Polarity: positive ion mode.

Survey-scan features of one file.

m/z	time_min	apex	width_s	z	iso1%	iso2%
147.081	0.86	4.2e2	4	-	-	-
215.025	0.86	2.5e2	3	-	-	-
104.075	0.86	2.0e2	2	-	-	-
174.899	0.86	1.5e2	4	-	-	-
177.073	0.87	6.9e1	3	-	-	-
219.036	0.88	1.8e2	5	-	-	-
455.125	0.89	7.9e2	3	-	-	-
456.134	0.89	1.5e2	3	-	-	-
457.124	0.89	1.3e2	2	-	-	-
263.024	0.91	6.2e2	9	-	-	-
293.074	0.91	4.3e2	3	-	-	-
543.143	0.92	7.9e2	2	1	20	12
276.127	0.92	4.9e2	3	-	-	-
335.074	0.92	4.8e2	2	-	-	-
325.123	0.92	4.6e2	2	-	-	-
490.191	0.92	3.7e2	4	-	-	-
503.219	0.92	2.2e2	2	-	-	-
343.135	0.92	2.1e2	2	-	-	-
161.099	0.92	1.8e2	3	-	-	-
123.061	0.92	1.4e2	2	-	-	-
361.145	0.92	1.1e2	2	-	-	-
677.190	0.92	6.4e1	2	-	-	-
348.078	0.93	9.1e2	3	-	-	-
116.074	0.93	3.1e2	3	-	-	-
127.044	0.93	2.1e2	3	-	-	-
145.056	0.93	1.4e2	2	-	-	-
484.129	0.93	1.2e2	3	-	-	-
163.066	0.93	8.5e1	3	-	-	-
146.098	0.93	7.2e1	2	-	-	-
1066.326	0.93	7.0e1	3	-	-	-
217.136	0.93	6.6e1	3	-	-	-
136.066	0.93	6.4e1	2	-	-	-
666.196	0.93	6.4e1	2	-	-	-
643.177	0.93	6.1e1	4	-	-	-
381.071	0.94	3.6e3	4	-	-	-
383.090	0.94	7.4e2	7	1	16	-
723.209	0.94	5.1e2	4	1	26	16
365.116	0.94	3.6e2	5	-	-	-
1065.336	0.94	2.2e2	4	-	-	-
1407.452	0.94	1.4e2	2	1	63	-
476.176	0.94	1.2e2	4	-	-	-
696.234	0.94	7.9e1	3	2	61	-
261.047	0.94	7.8e1	3	-	-	-
279.053	0.94	7.7e1	5	-	-	-
514.134	0.94	7.4e1	3	-	-	-
738.167	0.94	7.4e1	3	1	75	-
1750.072	0.94	7.3e1	2	-	-	-
1750.568	0.94	6.5e1	2	-	-	-
265.030	0.94	6.5e1	4	-	-	-
643.188	0.94	6.3e1	4	-	-	-
462.204	0.94	6.0e1	5	-	-	-
382.091	0.95	8.9e2	6	-	-	-
460.216	0.96	5.1e2	3	-	-	-
118.090	0.96	3.8e2	3	-	-	-
1139.269	0.96	6.8e1	3	-	-	-
277.040	0.96	1.9e2	3	-	-	-
859.131	0.97	1.4e2	7	-	-	-
585.123	0.97	6.2e1	3	-	-	-
280.955	0.98	7.4e1	3	-	-	-
242.998	0.99	3.6e2	4	-	-	-
623.081	0.99	6.9e1	4	-	-	-
490.186	1.03	6.2e1	4	-	-	-
276.129	1.23	8.4e1	5	-	-	-
263.028	1.29	1.0e2	7	-	-	-
118.090	1.32	2.2e2	3	-	-	-
152.063	1.32	5.9e1	4	-	-	-
277.039	1.33	1.5e2	3	1	14	-
161.100	1.33	8.7e1	3	-	-	-
136.066	1.33	6.0e1	4	-	-	-
348.077	1.34	8.8e2	3	-	-	-
129.025	1.37	6.2e1	9	-	-	-
123.050	1.40	6.0e1	12	-	-	-
277.046	1.42	6.6e1	3	-	-	-
150.064	1.43	1.5e2	6	1	13	13
133.038	1.44	8.9e1	6	-	-	-
242.999	1.50	2.0e2	4	1	8	9
169.019	1.50	1.7e2	4	-	-	-
113.029	1.50	7.7e1	4	-	-	-
129.022	1.52	2.8e2	5	-	-	-
393.994	1.52	2.8e2	5	-	-	-
437.985	1.52	2.4e2	4	-	-	-
139.007	1.52	2.3e2	5	-	-	-
438.991	1.52	2.0e2	5	-	-	-
157.019	1.52	9.5e1	5	-	-	-
111.013	1.52	9.0e1	5	-	-	-
147.036	1.52	7.5e1	5	-	-	-
230.998	1.53	1.1e2	4	-	-	-
337.100	1.56	1.9e2	5	2	26	-
673.188	1.56	6.0e1	5	-	-	-
165.058	1.80	4.7e2	10	-	-	-
123.047	1.80	4.0e2	6	-	-	-
322.092	1.82	4.8e2	4	2	26	-
643.180	1.82	3.9e2	2	1	27	-
330.071	1.82	1.5e2	3	1	16	-
514.133	1.82	8.6e1	4	-	-	-
130.055	1.82	7.1e1	4	-	-	-
332.144	1.84	2.4e2	3	-	-	-
113.039	1.84	7.5e1	3	-	-	-
229.161	1.85	8.6e1	6	-	-	-
182.083	1.89	6.8e2	3	-	-	-
613.170	1.89	4.7e2	3	-	-	-
307.086	1.89	4.2e2	4	2	32	-
136.080	1.89	2.2e2	4	1	15	-
101.026	1.89	1.4e2	6	-	-	-
308.095	1.89	1.2e2	4	-	-	-
484.128	1.89	1.1e2	4	1	19	-
183.090	1.89	1.0e2	5	-	-	-
147.049	1.89	8.2e1	3	-	-	-
346.067	1.89	1.6e2	4	-	-	-
348.081	1.95	3.5e2	3	1	20	-
269.118	1.98	3.8e2	5	-	-	-
136.066	1.98	3.5e2	4	-	-	-
132.100	2.05	6.1e2	2	-	-	-
152.062	2.05	1.5e2	3	-	-	-
284.113	2.05	9.8e1	2	-	-	-
133.112	2.05	9.3e1	3	-	-	-
346.124	2.11	1.6e2	4	-	-	-
334.171	2.13	9.7e1	3	-	-	-
261.152	2.18	8.1e1	3	-	-	-
203.147	2.27	8.0e1	4	-	-	-
141.965	2.32	7.0e1	31	-	-	-
247.139	2.46	1.1e2	3	-	-	-
350.004	2.51	7.9e1	3	-	-	-
167.097	2.55	1.9e2	4	1	15	-
131.055	2.55	8.6e1	3	-	-	-
149.066	2.55	6.4e1	3	-	-	-
120.078	2.55	7.4e2	2	-	-	-
121.089	2.55	1.5e2	3	-	-	-
103.058	2.55	5.9e1	3	-	-	-
137.066	2.59	6.3e1	4	-	-	-
434.177	2.60	8.8e1	6	-	-	-
434.167	2.60	9.7e1	6	-	-	-
384.129	2.64	1.6e2	3	-	-	-
404.162	2.65	6.7e1	4	-	-	-
203.147	2.66	9.9e1	2	-	-	-
441.164	2.70	6.6e1	4	1	19	-
220.124	2.71	4.5e2	3	-	-	-
404.156	2.71	1.4e2	4	-	-	-
308.100	2.71	1.1e2	7	-	-	-
219.058	2.85	1.8e2	5	1	11	-
203.146	2.85	1.4e2	3	-	-	-
233.158	2.86	1.1e2	2	-	-	-
235.152	2.89	6.2e1	4	-	-	-
474.182	2.92	6.3e2	3	-	-	-
135.106	2.93	6.6e1	3	-	-	-
243.142	2.93	6.2e1	3	-	-	-
298.106	3.04	1.4e2	3	-	-	-
235.152	3.09	2.3e2	3	1	21	-
231.178	3.09	8.5e1	4	-	-	-
229.161	3.12	8.9e1	9	-	-	-
448.202	3.14	8.6e2	3	1	22	-
205.103	3.19	4.4e2	4	-	-	-
189.080	3.20	1.7e2	3	-	-	-
787.196	3.23	9.2e1	4	-	-	-
307.178	3.24	1.6e2	3	-	-	-
561.255	3.26	3.1e2	3	-	-	-
359.238	3.30	8.8e1	3	-	-	-
757.235	3.34	1.0e2	2	-	-	-
730.177	3.35	1.7e2	3	1	36	-
611.172	3.50	1.8e2	3	-	-	-
436.189	3.52	7.5e1	5	-	-	-
457.122	3.54	7.9e1	5	-	-	-
347.140	3.55	7.8e1	3	-	-	-
457.126	3.55	6.7e1	5	-	-	-
117.096	3.55	6.0e1	2	-	-	-
163.104	3.55	5.9e1	2	-	-	-
438.198	3.56	1.4e2	4	1	27	-
581.156	3.60	4.1e3	3	-	-	-
436.187	3.60	1.7e2	10	1	22	-
579.137	3.60	6.5e1	5	-	-	-
582.167	3.61	1.0e3	4	1	32	8
438.195	3.64	1.4e2	4	1	27	-
177.062	3.64	1.6e2	4	1	11	-
449.120	3.66	1.9e2	4	-	-	-
467.131	3.67	1.9e2	4	1	22	-
773.223	3.70	9.2e1	3	1	32	-
595.174	3.78	4.2e2	3	1	32	-
265.160	3.78	9.6e1	3	-	-	-
613.158	3.80	9.9e1	6	-	-	-
584.170	3.81	9.0e1	6	-	-	-
580.157	3.81	9.8e1	9	-	-	-
406.175	3.84	2.1e2	11	1	24	-
581.155	3.86	4.5e3	3	1	31	-
1161.309	3.86	1.3e2	3	1	56	-
563.147	3.86	9.7e1	3	1	35	-
565.160	3.88	4.0e3	3	1	32	8
547.159	3.88	8.9e1	3	-	-	-
341.147	3.88	6.2e1	3	-	-	-
233.093	3.89	1.4e2	3	-	-	-
625.188	3.89	8.3e1	3	-	-	-
723.101	3.90	1.4e2	4	-	-	-
611.135	3.92	8.3e3	2	-	-	-
665.090	3.92	1.2e2	4	-	-	-
209.162	3.92	7.9e1	3	-	-	-
612.176	3.92	4.3e3	4	1	22	5
1221.330	3.92	5.1e2	3	-	-	-
449.118	3.92	3.6e2	3	-	-	-
609.156	3.92	1.9e2	4	-	-	-
1274.244	3.92	1.1e2	4	1	108	-
610.167	3.93	2.8e2	4	-	-	-
